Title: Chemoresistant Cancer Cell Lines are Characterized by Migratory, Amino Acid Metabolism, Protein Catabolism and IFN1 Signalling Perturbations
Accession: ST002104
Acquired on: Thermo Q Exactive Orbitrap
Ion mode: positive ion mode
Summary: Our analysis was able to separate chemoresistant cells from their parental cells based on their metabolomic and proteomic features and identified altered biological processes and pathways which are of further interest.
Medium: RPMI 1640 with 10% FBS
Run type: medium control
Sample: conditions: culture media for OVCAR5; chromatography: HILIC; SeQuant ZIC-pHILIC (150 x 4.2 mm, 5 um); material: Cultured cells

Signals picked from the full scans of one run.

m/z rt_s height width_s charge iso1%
176.0611 777 8.8e5 15 - -
148.0905 777 7.5e5 15 - -
322.8672 777 6.7e5 23 - -
500.7131 777 6.1e5 12 - -
100.1120 777 5.1e5 15 - -
150.0470 778 1.1e6 8 - -
92.0581 779 5.4e5 25 - -
377.1406 780 6.8e5 14 - -
351.7517 780 4.9e5 21 - -
202.0823 781 2.9e6 17 - -
197.0897 781 2.6e6 21 - -
281.8202 781 1.7e6 65 - -
149.0414 781 1.6e6 7 - -
252.9888 781 1.2e6 10 - -
277.2297 781 6.7e5 10 - -
150.0324 781 6.2e5 13 - -
600.4048 781 5.3e5 8 - -
151.0967 781 5.1e5 6 - -
186.1240 781 5.0e5 13 - -
139.0503 781 4.8e5 23 - -
283.8177 782 2.7e6 54 - -
294.1183 782 1.5e6 22 - -
322.8276 782 7.3e5 29 - -
340.7386 782 6.3e5 6 - -
416.7789 782 5.6e5 9 - -
114.0915 782 5.2e5 43 - -
211.9131 782 5.0e5 12 - -
252.0483 782 4.7e5 13 - -
325.8488 783 2.6e6 98 - -
148.0329 783 1.6e6 13 - -
950.7088 783 8.4e5 10 - -
156.1021 783 7.8e5 21 - -
208.1183 783 6.6e5 23 - -
330.1237 783 5.8e5 28 - -
331.1111 784 2.8e6 25 - -
196.8844 784 1.4e6 51 - -
950.9303 784 1.3e6 25 - -
151.8616 784 6.6e5 72 - -
231.1338 784 5.5e5 15 - -
197.1037 784 4.7e5 8 - -
191.1027 785 2.3e6 15 - -
88.0757 785 8.6e5 31 - -
277.0893 785 8.4e5 11 - -
225.1316 785 6.6e5 56 - -
248.0268 785 6.2e5 8 - -
290.2094 785 1.9e6 15 - -
121.9581 785 1.2e6 30 - -
445.1651 785 1.1e6 20 - -
123.0553 785 1.0e6 103 - -
153.8595 785 6.0e5 25 - -
146.9926 786 1.6e6 96 - -
502.7112 786 1.3e6 15 - -
144.9348 786 1.2e6 18 - -
241.1296 786 8.0e5 20 - -
229.1813 786 7.1e5 76 - -
162.9846 787 2.1e6 52 - -
144.9667 787 1.7e6 54 - -
856.0370 787 6.3e5 6 - -
104.1071 787 5.8e5 9 - -
125.9536 787 5.6e5 43 - -
145.0290 788 1.3e6 54 - -
212.8972 788 1.1e6 43 - -
147.0274 788 7.0e5 50 - -
149.0228 788 6.9e5 8 - -
104.9590 788 6.8e5 52 - -
145.0014 789 2.3e6 5 - -
259.0923 789 1.7e6 13 - -
146.9898 789 1.6e6 81 - -
146.9998 789 9.8e5 14 - -
950.5955 789 8.7e5 10 - -
422.7440 789 6.8e5 16 - -
161.0381 789 5.8e5 13 - -
279.1588 789 5.0e5 15 - -
210.8989 790 1.2e6 53 - -
128.9536 790 7.4e5 15 - -
144.9566 791 7.2e5 8 - -
950.4860 791 6.0e5 9 - -
233.0633 792 1.1e6 19 - -
246.8764 792 9.4e5 30 - -
311.1343 792 6.2e5 10 - -
202.0687 792 6.1e5 20 - -
130.0863 793 1.4e6 17 - -
160.1809 793 6.2e5 9 - -
232.1907 793 5.7e5 9 - -
147.9775 795 1.8e6 95 - -
951.0419 795 1.5e6 24 - -
146.9640 795 9.3e5 25 - -
209.1651 795 6.3e5 8 - -
331.7559 795 5.6e5 9 - -
123.9645 795 2.9e6 95 - -
238.9146 795 1.2e6 88 - -
168.0691 795 1.1e6 6 - -
178.1226 795 8.5e5 55 - -
146.9962 795 7.7e5 15 - -
349.7663 795 7.5e5 23 - -
143.0815 795 7.1e5 12 - -
249.1848 795 6.5e5 20 - -
113.0710 795 5.2e5 5 - -
171.1491 795 5.2e5 7 - -
413.2887 796 7.4e5 52 - -
229.0931 796 5.6e5 7 - -
210.0174 796 5.3e5 12 - -
310.1326 797 2.3e6 25 - -
951.2639 797 9.7e5 9 - -
424.7418 797 5.4e5 11 - -
244.8783 798 1.7e6 25 - -
145.0059 798 1.4e6 8 - -
351.2504 798 1.3e6 10 - -
166.0387 798 7.5e5 5 - -
147.0038 798 5.1e5 19 - -
506.7078 798 5.0e5 5 - -
118.0823 798 4.9e5 8 - -
375.2391 799 5.4e5 9 - -
144.9614 800 3.0e6 14 - -
145.0009 800 2.8e6 7 - -
146.9588 800 1.5e6 12 - -
146.9995 800 1.3e6 7 - -
212.0567 800 1.3e6 10 - -
300.2036 800 5.7e5 9 - -
149.1001 801 6.5e5 20 - -
318.1297 801 6.3e5 17 - -
256.0928 801 6.0e5 14 - -
308.0914 801 5.0e5 18 - -
204.0093 802 5.1e5 11 - -
190.0309 802 5.0e5 14 - -
229.1182 803 2.2e6 66 - -
377.1408 803 1.4e6 14 - -
413.0838 803 9.9e5 17 - -
391.2842 803 7.1e5 27 - -
269.0016 803 7.0e5 9 - -
146.9333 803 6.9e5 75 - -
390.1053 803 6.8e5 24 - -
232.1906 803 6.6e5 9 - -
331.8133 803 6.0e5 26 - -
950.7075 804 2.2e6 7 - -
117.0660 804 2.0e6 15 - -
876.8794 804 8.0e5 22 - -
600.4047 804 5.9e5 25 - -
102.0551 804 5.2e5 9 - -
186.1240 804 4.7e5 17 - -
370.0122 805 6.3e5 27 - -
133.9599 805 5.1e5 7 - -
283.1216 805 8.3e5 19 - -
395.2150 805 6.5e5 14 - -
180.0949 805 6.4e5 6 - -
170.1001 805 6.1e5 58 - -
304.1003 806 1.7e6 13 - -
215.0354 807 1.3e6 79 - -
877.3811 807 6.7e5 16 - -
328.8418 808 2.3e6 106 - -
181.0900 808 2.1e6 18 - -
199.1006 808 1.9e6 18 - -
475.3256 808 1.5e6 28 - -
950.9292 808 1.4e6 4 - -
252.1076 808 1.3e6 13 - -
327.8465 808 1.2e6 49 - -
351.1584 808 1.2e6 19 - -
176.0917 808 1.0e6 17 - -
315.1583 808 8.5e5 32 - -
203.0789 808 8.3e5 27 - -
416.7789 808 6.5e5 8 - -
227.1873 808 6.4e5 17 - -
163.0603 809 3.0e6 14 - -
385.1503 809 1.1e6 20 - -
180.0784 809 7.0e5 15 - -
212.1801 809 6.7e5 7 - -
423.1823 809 6.3e5 14 - -
335.8094 809 5.9e5 6 - -
391.1016 810 2.9e6 19 - -
212.0741 810 2.8e6 29 - -
205.0574 810 2.7e6 17 - -
203.0331 810 1.8e6 18 - -
162.0761 810 1.0e6 6 - -
286.1398 810 9.7e5 12 - -
212.0138 810 7.8e5 31 - -
290.0760 810 7.5e5 7 - -
414.7806 810 6.5e5 41 - -
212.1721 810 6.4e5 16 - -
624.1713 810 6.1e5 19 - -
202.9768 810 5.8e5 16 - -
115.0391 810 5.6e5 11 - -
203.0370 811 1.5e6 13 - -
855.9368 811 1.1e6 9 - -
203.0687 811 8.1e5 13 - -
226.1282 811 6.3e5 9 - -
375.2387 811 5.5e5 17 - -
85.0285 812 2.2e6 17 - -
105.0741 812 9.0e5 23 - -
97.0285 812 8.9e5 16 - -
146.9993 812 7.6e5 15 - -
204.0868 813 3.0e6 17 - -
257.1513 813 1.2e6 60 - -
219.0974 813 7.5e5 14 - -
274.0915 813 7.3e5 19 - -
292.1027 813 7.2e5 19 - -
356.2793 813 7.2e5 45 - -
425.0447 813 5.7e5 7 - -
118.0823 813 5.2e5 8 - -
314.0848 813 4.8e5 7 - -
144.9615 814 1.8e6 18 - -
423.0475 814 8.3e5 16 - -
472.3766 814 5.6e5 47 - -
286.0072 814 5.0e5 12 - -
204.0971 814 5.0e5 13 - -
281.0297 815 8.8e5 17 - -
146.9645 815 8.4e5 11 - -
212.1227 815 1.3e6 25 - -
284.0105 815 1.1e6 16 - -
180.0949 815 5.7e5 12 - -
212.0099 815 5.4e5 13 - -
212.1121 816 1.9e6 21 - -
316.0999 816 8.0e5 12 - -
203.0206 816 7.7e5 11 - -
150.1125 816 6.1e5 5 - -
212.1803 816 4.9e5 12 - -
146.0528 816 4.7e5 14 - -
332.0949 817 2.0e6 13 - -
415.1434 817 1.5e6 31 - -
951.0403 817 1.4e6 6 - -
340.2169 817 6.6e5 7 - -
139.0503 817 5.4e5 8 - -
160.1809 817 5.4e5 27 - -
310.1133 818 2.8e6 14 - -
951.1527 818 9.5e5 13 - -
99.0442 818 5.5e5 7 - -
422.7437 818 5.2e5 15 - -
279.1589 819 6.0e5 40 - -
144.9918 820 3.1e6 93 - -
295.1217 821 1.2e6 12 - -
236.0726 821 1.1e6 41 - -
241.1297 822 7.9e5 15 - -
205.1179 823 2.3e6 14 - -
209.1649 823 5.6e5 4 - -
385.1308 824 2.1e6 10 - -
290.2093 824 1.1e6 19 - -
388.1616 824 8.9e5 7 - -
424.7418 824 6.3e5 7 - -
144.9627 825 3.2e6 7 - -
90.0551 825 1.9e6 15 - -
212.0609 825 1.6e6 9 - -
146.9604 825 1.5e6 6 - -
146.9964 825 1.1e6 35 - -
212.1358 825 6.8e5 11 - -
187.1078 825 6.5e5 19 - -
315.0432 825 7.3e5 35 - -
125.9536 825 6.1e5 6 - -
86.0965 825 4.8e5 9 - -
178.1226 825 4.7e5 12 - -
144.9374 827 1.1e6 48 - -
183.0948 827 6.8e5 17 - -
100.1122 827 6.4e5 67 - -
340.2174 827 5.0e5 9 - -
273.0406 828 1.9e6 57 - -
124.0870 828 1.6e6 86 - -
184.0733 828 7.1e5 16 - -
304.0867 829 8.7e5 18 - -
232.0144 829 6.1e5 9 - -
221.0423 830 2.9e6 16 - -
297.0573 830 1.3e6 25 - -
246.0948 830 1.1e6 21 - -
149.0232 830 9.6e5 11 - -
275.0388 830 9.2e5 30 - -
225.1313 830 7.8e5 9 - -
226.1089 830 7.1e5 16 - -
217.0332 830 6.1e5 9 - -
217.1067 830 5.2e5 7 - -
219.1337 831 7.6e5 14 - -
246.8763 831 6.4e5 7 - -
209.9148 831 6.1e5 9 - -
228.1440 831 4.8e5 12 - -
260.1147 832 1.1e6 15 - -
191.1028 832 9.3e5 18 - -
205.0356 832 9.0e5 16 - -
205.1061 832 5.1e5 18 - -
111.0442 833 1.2e6 15 - -
205.0884 833 1.2e6 13 - -
227.0503 833 1.0e6 16 - -
130.1591 833 7.0e5 63 - -
185.0907 833 5.6e5 8 - -
395.1323 833 5.6e5 6 - -
212.0605 834 1.0e6 17 - -
164.0919 834 4.9e5 11 - -
950.7095 835 1.3e6 11 - -
349.7662 835 5.8e5 5 - -
855.9388 835 1.0e6 9 - -
104.1071 835 9.0e5 32 - -
85.0283 835 7.2e5 10 - -
300.2039 835 7.0e5 28 - -
249.1846 835 6.1e5 36 - -
414.7812 835 4.8e5 9 - -
131.9618 836 7.2e5 35 - -
413.2880 837 6.5e5 33 - -
276.1954 838 1.5e6 34 1 32
950.9288 838 1.4e6 17 - -
147.0222 838 1.3e6 17 - -
856.0379 838 1.2e6 5 - -
347.0850 838 1.1e6 9 - -
542.1990 838 1.1e6 13 - -
228.1078 838 9.1e5 17 - -
144.9569 838 8.3e5 10 - -
365.2031 838 6.8e5 12 - -
331.8133 838 5.6e5 6 - -
309.0995 839 1.1e6 6 - -
353.0931 839 7.6e5 15 - -
189.0871 839 7.3e5 9 - -
639.2321 839 7.1e5 12 - -
125.9537 839 6.5e5 15 - -
145.0050 840 2.4e6 17 - -
385.1507 840 1.4e6 15 - -
144.9350 840 1.2e6 15 - -
309.0695 840 1.1e6 13 - -
147.0035 840 1.0e6 22 - -
292.1221 840 7.3e5 12 - -
322.8670 840 6.8e5 53 - -
184.0731 840 6.1e5 6 - -
212.1230 840 5.5e5 4 - -
309.0499 840 5.1e5 5 - -
144.9727 841 2.6e6 98 - -
273.1080 841 2.3e6 15 - -
134.0813 841 2.1e6 18 - -
242.8804 841 1.5e6 22 - -
472.3763 841 7.4e5 25 - -
261.1446 841 5.8e5 5 - -
384.1476 841 5.3e5 11 - -
103.9503 841 4.7e5 6 - -
164.9814 842 1.1e6 23 - -
146.9707 842 1.1e6 7 - -
387.2487 842 1.0e6 76 - -
413.0831 842 8.7e5 22 - -
273.0650 842 6.4e5 7 - -
390.1051 842 6.2e5 7 - -
383.2173 842 5.0e5 8 - -
145.0268 843 1.2e6 62 - -
288.1764 843 6.1e5 15 - -
147.0280 843 5.6e5 32 - -
186.1240 843 4.9e5 11 - -
144.9620 844 3.1e6 20 - -
144.9977 844 2.3e6 9 - -
146.9594 844 1.5e6 14 - -
123.9550 844 9.7e5 41 - -
272.2334 844 6.5e5 15 - -
132.9648 845 2.2e6 91 - -
244.8785 845 1.5e6 11 - -
322.8275 845 6.5e5 62 - -
146.9683 845 1.6e6 102 - -
144.9379 845 1.2e6 12 - -
166.9801 845 9.5e5 17 - -
951.1519 845 8.9e5 7 - -
146.9994 845 8.2e5 6 - -
120.9822 845 7.6e5 39 - -
128.9536 845 7.1e5 12 - -
145.0008 846 1.7e6 8 - -
146.1652 846 1.1e6 25 - -
504.7084 846 7.9e5 7 - -
324.8656 846 7.5e5 63 - -
227.1874 846 7.1e5 57 - -
160.1809 846 5.8e5 14 - -
112.0870 847 3.0e6 85 - -
445.1649 847 8.1e5 5 - -
211.9131 847 6.1e5 8 - -
235.0138 848 1.7e6 14 - -
233.0633 848 1.7e6 17 - -
132.0241 848 1.5e6 14 - -
212.1279 848 1.0e6 19 - -
950.7070 848 1.0e6 7 3 174
104.9589 848 6.5e5 16 - -
132.0818 849 3.1e6 7 - -
176.0295 849 7.8e5 7 - -
279.1588 849 5.6e5 9 - -
263.0737 850 2.0e6 16 - -
146.0812 850 1.2e6 21 - -
229.1812 851 8.1e5 21 - -
325.9443 852 6.0e5 5 - -
263.1237 853 2.2e6 10 - -
219.0268 853 9.8e5 18 - -
323.9457 853 6.4e5 5 - -
251.1231 853 6.0e5 15 - -
334.1113 854 7.8e5 8 - -
318.1294 855 2.9e6 21 - -
281.0299 855 9.3e5 7 - -
320.1145 855 7.9e5 18 - -
132.8374 855 6.5e5 12 - -
302.1348 855 6.4e5 15 - -
217.1295 855 1.7e6 10 - -
145.0049 855 1.5e6 15 - -
126.1028 855 5.1e5 8 - -
232.1906 856 5.6e5 12 - -
307.0262 856 5.3e5 7 - -
92.0581 856 4.9e5 30 - -
188.0667 857 1.0e6 18 - -
500.1786 858 1.0e6 18 - -
132.0341 860 2.7e6 9 - -
287.1098 860 1.1e6 15 - -
131.3100 861 6.5e5 5 - -
312.1287 862 1.0e6 22 - -
390.1052 862 8.4e5 26 - -
115.0503 862 4.9e5 8 - -
164.0920 863 2.3e6 18 - -
263.1461 863 1.1e6 8 - -
87.0791 863 1.1e6 13 - -
